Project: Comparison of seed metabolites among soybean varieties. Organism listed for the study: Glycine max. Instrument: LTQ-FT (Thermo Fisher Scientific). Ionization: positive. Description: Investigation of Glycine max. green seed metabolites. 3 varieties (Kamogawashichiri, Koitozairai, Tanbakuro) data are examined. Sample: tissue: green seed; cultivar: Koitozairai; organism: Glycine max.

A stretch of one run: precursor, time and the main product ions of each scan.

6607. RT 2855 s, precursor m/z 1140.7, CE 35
914.7	2
915.7	1
1010.5	5
1011.5	2
1053.6	4
1054.8	2
1081.7	100
1082.7	57
1083.7	22
1084.7	6
1093.8	1
1111.7	3
1112.7	1
1121.7	35
1122.7	22
1123.7	9
1124.7	3

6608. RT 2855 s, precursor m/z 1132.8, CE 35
665.4	2
1043.5	5
1083.7	2
1101.5	100
1102.6	5

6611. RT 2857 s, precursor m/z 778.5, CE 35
223.4	10
321.4	23
347.1	11
427.3	27
430.0	15
456.1	16
500.5	100
507.4	9
518.4	31
519.2	16
525.8	22
595.7	14
604.8	15
613.5	12
617.2	13
627.7	19
642.4	17
665.3	25
681.7	17
689.9	15
691.2	9
707.4	10
711.7	11
740.5	15
742.0	17
758.9	30
760.5	24
761.5	24

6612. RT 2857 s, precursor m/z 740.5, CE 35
596.9	1
597.5	7
599.5	100
600.6	35
627.5	2
629.6	2
723.4	1

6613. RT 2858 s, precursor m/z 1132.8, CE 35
665.4	3
859.5	1
892.5	2
1043.4	4
1083.8	1
1101.5	100
1102.5	3

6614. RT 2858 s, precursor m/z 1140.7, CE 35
879.4	1
914.7	1
965.6	1
1010.5	4
1011.6	2
1053.7	3
1054.7	2
1081.6	100
1082.7	54
1083.7	20
1084.8	6
1094.2	1
1111.8	3
1121.6	38
1122.7	19
1123.7	9
1124.8	2

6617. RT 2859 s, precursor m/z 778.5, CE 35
235.3	12
282.3	13
310.3	11
314.6	33
470.6	9
479.4	11
487.3	9
497.4	9
500.4	100
501.5	16
504.3	11
518.6	38
519.7	29
575.7	15
609.3	11
614.7	11
615.8	22
617.6	15
618.3	11
629.3	9
646.7	13
656.4	14
665.7	32
667.5	9
707.6	8
758.8	32
759.8	48
760.6	34

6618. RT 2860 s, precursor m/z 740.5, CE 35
319.4	1
596.9	1
597.6	5
599.5	100
600.5	37
629.6	2
723.1	1

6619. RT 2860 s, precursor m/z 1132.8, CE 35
665.3	4
891.9	1
892.5	1
1043.5	4
1101.5	100
1102.6	2

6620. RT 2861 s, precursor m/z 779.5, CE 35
232.3	12
323.4	15
366.4	11
377.8	11
473.2	9
500.4	100
501.6	9
502.9	17
518.4	85
571.8	10
576.7	9
584.7	16
585.4	24
606.3	13
629.5	17
630.5	17
633.1	11
665.4	37
667.7	18
677.6	9
697.7	22
701.6	17
725.2	12
729.9	18
742.3	9
759.7	23
760.6	11
761.6	37

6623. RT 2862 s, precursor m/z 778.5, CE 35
307.9	13
446.5	16
485.4	33
500.3	100
515.3	16
518.2	41
573.8	15
576.6	24
595.5	32
596.2	17
596.8	18
646.5	17
661.4	12
664.2	13
667.5	22
669.0	23
683.5	18
688.5	29
700.8	13
725.1	22
727.6	16
740.6	20
741.4	18
745.1	33
758.1	18
759.3	15
760.7	12
763.6	20

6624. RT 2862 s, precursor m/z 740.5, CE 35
319.3	1
597.0	2
597.6	5
599.5	100
600.6	33
627.5	2
629.6	2
